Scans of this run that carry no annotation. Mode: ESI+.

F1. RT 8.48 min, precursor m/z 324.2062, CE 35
Product m/z: 268.1222
norm. int.: 100

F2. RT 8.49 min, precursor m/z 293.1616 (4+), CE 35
Product m/z: 101.0112 158.1901 229.0644 233.9616 235.1052 251.2226 257.2168 271.8397 275.1012 282.7140 286.5762 287.4795 323.5402 333.8500 374.2061 374.9112 375.5166 401.8153 473.2640
norm. int.: 12 8 15 16 5 8 99 15 54 42 100 31 60 42 11 25 34 43 16

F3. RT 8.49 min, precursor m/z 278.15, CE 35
Product m/z: 266.9792
norm. int.: 100

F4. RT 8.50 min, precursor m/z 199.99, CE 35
Product m/z: 158.8735 182.0160
norm. int.: 100 9

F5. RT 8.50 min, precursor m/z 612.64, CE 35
Product m/z: 496.1965 546.8990 566.7642 571.2678 592.0231 593.4697 595.1547
norm. int.: 100 70 11 19 9 23 17

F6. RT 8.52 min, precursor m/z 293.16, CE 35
Product m/z: 129.9017 163.0646 218.8701 237.1647 247.0060 248.9594 252.9827 257.2088 265.0544 267.1519 269.8449 272.0045 275.1237 286.6985
norm. int.: 5 5 6 20 17 5 11 73 8 7 9 11 20 100

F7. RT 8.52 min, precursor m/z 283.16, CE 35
Product m/z: 182.9605 200.0411 260.8462 262.9262 265.2930 265.9101 267.1089 269.8153 274.3063 277.0838
norm. int.: 11 16 100 16 30 6 33 67 66 7

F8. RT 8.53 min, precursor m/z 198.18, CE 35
Product m/z: 68.9518 83.0162 84.9695 90.9762 93.0831 95.0735 97.0281 99.9829 107.0585 110.1005 110.9233 114.0516 122.8652 125.0522 128.0824 136.9846 139.0885 141.9794 152.0724 156.9579 163.0656 180.1235 189.0536
norm. int.: 8 37 12 11 49 8 36 13 26 18 58 6 7 57 44 6 17 7 10 100 16 51 11

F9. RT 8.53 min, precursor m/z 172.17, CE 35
Product m/z: 130.8856 165.8329
norm. int.: 100 10

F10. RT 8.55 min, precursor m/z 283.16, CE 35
Product m/z: 200.0595 260.7615 262.7201 265.2523 267.2817 269.9157 271.8606 276.8834
norm. int.: 15 100 16 14 24 44 9 8

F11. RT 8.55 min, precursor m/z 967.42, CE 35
Product m/z: 929.5173
norm. int.: 100

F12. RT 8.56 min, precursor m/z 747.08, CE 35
Product m/z: 322.8800 700.9036 727.4997 728.7518
norm. int.: 58 48 100 47

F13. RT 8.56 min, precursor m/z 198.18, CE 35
Product m/z: 69.0485 78.9054 80.9533 82.9464 95.0144 95.9404 96.9902 98.9570 99.9204 105.1110 110.9335 113.8553 120.9781 128.0043 139.0304 141.9614 154.0392 156.9236 169.9348 178.0023 180.1295 183.1916 191.8222
norm. int.: 20 7 9 32 13 9 33 6 20 10 10 15 28 29 17 12 12 100 6 5 76 12 31

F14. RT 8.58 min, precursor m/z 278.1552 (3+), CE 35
Product m/z: 260.7827 266.9915 272.5263 342.2173 351.1849 359.9016 399.9325 408.4456
norm. int.: 9 100 41 4 9 6 45 15

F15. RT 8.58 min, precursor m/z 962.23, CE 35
Product m/z: 473.4348 535.1611 670.0411
norm. int.: 94 100 22

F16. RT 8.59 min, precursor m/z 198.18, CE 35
Product m/z: 66.9290 70.9793 72.0496 85.9915 87.8766 92.9391 94.9957 96.9496 100.1058 107.1407 110.9873 113.9556 124.1353 128.1549 128.9874 135.0024 139.1332 142.0285 156.0397 162.1047 163.1966 179.0851 180.0188 181.0792
norm. int.: 8 6 13 49 11 53 28 100 45 10 47 29 39 60 5 42 32 34 8 16 12 37 56 37

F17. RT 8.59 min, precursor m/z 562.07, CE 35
Product m/z: 302.3416 436.4041 504.7273 521.3875 529.4717 538.4617 541.5894 543.2776 544.5982 550.4611
norm. int.: 24 33 22 15 42 26 76 17 95 100

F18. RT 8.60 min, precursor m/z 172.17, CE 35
Product m/z: 130.8366 135.9464 156.9415
norm. int.: 100 14 34

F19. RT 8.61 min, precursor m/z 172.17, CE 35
Product m/z: 112.0914 129.9464 130.8801 147.0615 154.0000 155.0348 165.8281
norm. int.: 9 6 100 4 4 7 6

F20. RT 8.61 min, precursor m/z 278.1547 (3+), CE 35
Product m/z: 236.9562 251.6490 254.9296 260.6459 266.9146 272.5428 342.6894 351.4613 399.9340 408.3842
norm. int.: 4 4 8 12 100 52 5 7 41 21

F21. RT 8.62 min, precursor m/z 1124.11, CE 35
Product m/z: 890.4808 989.8386 992.0875 1081.6689
norm. int.: 100 61 65 22

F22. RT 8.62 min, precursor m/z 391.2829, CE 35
Product m/z: 148.9809 149.8688 175.0963 259.0854 279.8709 311.1140 347.2166 361.2158 374.2938 379.6584 382.9647 383.8019 385.1435
norm. int.: 62 43 14 27 100 14 5 23 8 69 29 7 68

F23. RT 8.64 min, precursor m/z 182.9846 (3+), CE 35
Product m/z: 141.8220 161.7606 177.6301
norm. int.: 100 4 5

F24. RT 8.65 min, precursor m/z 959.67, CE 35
Product m/z: 634.4460
norm. int.: 100

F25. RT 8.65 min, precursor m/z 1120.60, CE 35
Product m/z: 632.1860 682.9008 684.1966 716.2864 786.0867 974.5146 993.8433 1112.8135
norm. int.: 100 17 25 19 27 59 22 52

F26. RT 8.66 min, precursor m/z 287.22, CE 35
Product m/z: 149.0108 175.0411 197.1650 199.0292 200.0444 216.0673 224.9378 241.7284 244.1516 245.0168 266.7646 269.1888 275.2872 278.7811 281.3073
norm. int.: 5 9 10 5 14 8 40 6 5 34 4 46 24 79 100

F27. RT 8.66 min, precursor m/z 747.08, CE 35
Product m/z: 542.4603 702.6140 720.7264 730.7012 740.9785
norm. int.: 40 44 94 100 97

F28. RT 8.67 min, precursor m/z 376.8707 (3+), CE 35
Product m/z: 183.0418 199.9739 365.4614 456.8035 457.4571 465.5036
norm. int.: 5 7 20 28 9 100

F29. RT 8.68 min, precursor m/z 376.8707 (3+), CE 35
Product m/z: 183.0028 200.0533 359.6652 365.4880 456.8404 457.5089 465.5383 466.3987
norm. int.: 5 7 4 24 29 14 100 9

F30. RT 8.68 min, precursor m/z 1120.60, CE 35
Product m/z: 396.9669 878.0520
norm. int.: 100 54

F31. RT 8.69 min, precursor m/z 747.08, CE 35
Product m/z: 528.1132 587.2599 634.2388 704.2459
norm. int.: 15 41 11 100

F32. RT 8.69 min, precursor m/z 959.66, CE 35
Product m/z: 644.6453 747.3130 848.6157 931.6502
norm. int.: 23 100 25 35

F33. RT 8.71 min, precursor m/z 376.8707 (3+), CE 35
Product m/z: 200.0314 365.3960 456.9371 465.5115 498.8797 508.1115
norm. int.: 7 19 39 100 4 4

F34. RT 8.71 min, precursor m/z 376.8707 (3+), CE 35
Product m/z: 200.0734 359.7643 365.3963 456.9935 465.5298 466.4938
norm. int.: 8 5 15 34 100 9

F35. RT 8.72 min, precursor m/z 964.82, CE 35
Product m/z: 803.7297 864.5182 942.0629
norm. int.: 28 100 63

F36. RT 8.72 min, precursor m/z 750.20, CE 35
Product m/z: 715.4978 731.9399 733.1334
norm. int.: 100 64 26

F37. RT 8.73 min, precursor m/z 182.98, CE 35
Product m/z: 141.9133 177.1721
norm. int.: 100 7

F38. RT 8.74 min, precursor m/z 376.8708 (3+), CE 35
Product m/z: 200.0627 365.4951 456.9794 465.5440 499.0402 507.9291
norm. int.: 6 18 40 100 4 4

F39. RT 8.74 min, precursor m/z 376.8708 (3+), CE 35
Product m/z: 183.0008 199.9869 365.4095 456.7586 457.3651 465.5191 466.4282
norm. int.: 5 7 18 25 11 100 9

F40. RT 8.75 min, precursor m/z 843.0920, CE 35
Product m/z: 490.6992 677.5664 804.9586
norm. int.: 13 100 86

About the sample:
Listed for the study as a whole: food metagenome, blank sample
Acquired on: LTQ-FT (Thermo Fisher Scientific)
Sample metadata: food: Pork hum; organism: food metagenome
Title: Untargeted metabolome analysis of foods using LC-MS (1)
